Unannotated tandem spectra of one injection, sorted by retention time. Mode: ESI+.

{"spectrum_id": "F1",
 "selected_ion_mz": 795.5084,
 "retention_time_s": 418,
 "peaks": [[227.200, 1], [228.204, 1], [795.508, 100]]}

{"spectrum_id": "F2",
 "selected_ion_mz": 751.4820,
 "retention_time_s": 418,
 "peaks": [[227.200, 1], [751.482, 100]]}

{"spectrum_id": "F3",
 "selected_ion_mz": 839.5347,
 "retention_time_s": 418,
 "peaks": [[227.200, 2], [228.204, 1], [839.534, 100]]}

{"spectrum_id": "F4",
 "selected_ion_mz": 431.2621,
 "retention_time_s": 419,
 "peaks": [[174.072, 24], [196.086, 17], [218.097, 16], [227.200, 100], [228.204, 25], [233.070, 15], [277.097, 11], [428.250, 14], [428.751, 12], [431.260, 26]]}

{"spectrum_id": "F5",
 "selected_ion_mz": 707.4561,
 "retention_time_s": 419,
 "peaks": [[227.200, 1], [707.456, 100]]}

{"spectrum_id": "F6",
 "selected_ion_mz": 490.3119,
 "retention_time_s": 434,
 "peaks": [[80.946, 7], [171.097, 5], [185.113, 5], [251.065, 23], [265.081, 34], [487.322, 9], [487.801, 6], [488.326, 10], [490.311, 100]]}

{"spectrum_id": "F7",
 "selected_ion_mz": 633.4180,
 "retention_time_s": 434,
 "peaks": [[633.420, 100]]}

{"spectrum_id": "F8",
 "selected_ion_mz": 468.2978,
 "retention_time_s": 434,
 "peaks": [[89.058, 24], [133.089, 9], [145.122, 9], [468.298, 100]]}

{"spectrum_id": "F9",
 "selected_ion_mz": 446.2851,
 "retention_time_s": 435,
 "peaks": [[133.086, 13], [443.270, 7], [443.332, 22], [444.282, 7], [446.283, 100]]}

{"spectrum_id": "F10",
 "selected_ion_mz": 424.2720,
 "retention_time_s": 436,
 "peaks": [[324.325, 93], [399.755, 11], [424.271, 100]]}

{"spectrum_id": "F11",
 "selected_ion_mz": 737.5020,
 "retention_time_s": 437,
 "peaks": [[737.352, 1], [737.503, 100]]}

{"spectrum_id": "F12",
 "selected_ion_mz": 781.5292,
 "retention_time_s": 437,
 "peaks": [[133.085, 1], [241.221, 1], [428.206, 1], [781.528, 100]]}

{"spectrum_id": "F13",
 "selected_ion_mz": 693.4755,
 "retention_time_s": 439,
 "peaks": [[303.227, 1], [307.262, 1], [691.419, 1], [693.476, 100]]}

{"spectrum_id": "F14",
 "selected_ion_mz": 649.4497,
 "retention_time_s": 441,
 "peaks": [[533.125, 6], [649.449, 100]]}

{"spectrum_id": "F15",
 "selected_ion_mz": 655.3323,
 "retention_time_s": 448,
 "peaks": [[133.087, 1], [147.047, 1], [307.105, 1], [307.264, 1], [363.170, 3], [599.238, 1], [600.256, 1], [653.388, 2], [655.334, 100]]}

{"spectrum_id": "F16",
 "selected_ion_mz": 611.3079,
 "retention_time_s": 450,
 "peaks": [[89.059, 1], [140.067, 1], [147.048, 1], [227.197, 2], [307.262, 2], [308.266, 1], [607.884, 2], [608.377, 2], [609.353, 2], [611.309, 100]]}

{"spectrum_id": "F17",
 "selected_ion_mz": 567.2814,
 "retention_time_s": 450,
 "peaks": [[227.199, 1], [564.664, 1], [567.282, 100]]}

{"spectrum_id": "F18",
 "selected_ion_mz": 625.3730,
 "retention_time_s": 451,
 "peaks": [[393.970, 3], [455.987, 3], [475.993, 3], [477.988, 4], [540.006, 12], [541.009, 2], [558.016, 4], [622.029, 100], [623.032, 26]]}

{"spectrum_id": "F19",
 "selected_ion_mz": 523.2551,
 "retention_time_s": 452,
 "peaks": [[80.948, 1], [164.922, 1], [255.234, 1], [307.264, 1], [523.254, 100]]}

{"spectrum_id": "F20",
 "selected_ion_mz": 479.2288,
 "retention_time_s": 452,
 "peaks": [[477.329, 1], [479.229, 100]]}

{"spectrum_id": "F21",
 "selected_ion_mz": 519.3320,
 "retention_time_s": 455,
 "peaks": [[103.074, 5], [516.323, 12], [519.332, 100]]}

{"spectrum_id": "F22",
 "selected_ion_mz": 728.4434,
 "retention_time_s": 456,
 "peaks": [[89.060, 3], [133.086, 4], [307.263, 14], [308.265, 5], [354.082, 2], [725.432, 5], [725.932, 5], [728.443, 100]]}

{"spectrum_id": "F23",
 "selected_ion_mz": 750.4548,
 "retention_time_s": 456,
 "peaks": [[133.086, 3], [307.261, 14], [662.400, 4], [684.414, 10], [684.917, 3], [685.420, 4], [750.455, 100]]}

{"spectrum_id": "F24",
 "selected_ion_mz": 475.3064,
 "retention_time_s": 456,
 "peaks": [[103.075, 6], [124.076, 2], [133.088, 2], [147.103, 2], [151.083, 1], [472.296, 4], [473.297, 3], [473.352, 2], [475.305, 100]]}

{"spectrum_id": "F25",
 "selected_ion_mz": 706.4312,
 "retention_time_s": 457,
 "peaks": [[80.948, 3], [89.060, 5], [133.086, 5], [307.263, 14], [308.268, 4], [507.282, 3], [644.020, 5], [706.428, 100]]}

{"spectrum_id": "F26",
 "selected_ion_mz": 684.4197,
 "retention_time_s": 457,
 "peaks": [[133.088, 4], [307.263, 11], [308.273, 3], [507.275, 4], [684.416, 100]]}

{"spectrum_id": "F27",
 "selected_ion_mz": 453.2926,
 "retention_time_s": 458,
 "peaks": [[103.075, 4], [133.086, 2], [289.163, 2], [333.191, 2], [377.211, 2], [451.282, 2], [453.292, 100]]}

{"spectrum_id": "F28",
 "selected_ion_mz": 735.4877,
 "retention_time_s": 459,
 "peaks": [[255.231, 1], [305.245, 2], [507.270, 2], [735.486, 100]]}

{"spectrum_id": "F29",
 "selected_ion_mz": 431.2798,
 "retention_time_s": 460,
 "peaks": [[73.028, 4], [103.074, 5], [138.984, 5], [346.730, 4], [377.212, 6], [428.275, 12], [429.273, 4], [429.322, 4], [431.279, 100]]}

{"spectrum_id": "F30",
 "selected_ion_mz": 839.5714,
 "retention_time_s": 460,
 "peaks": [[839.571, 100]]}

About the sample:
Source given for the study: Marine Sediment
Instrument: impact
Method: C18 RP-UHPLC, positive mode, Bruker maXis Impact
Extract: 50% methanol
Material: marine reef sediment
Project: SEED Sediment Samples Dec 2018
Repository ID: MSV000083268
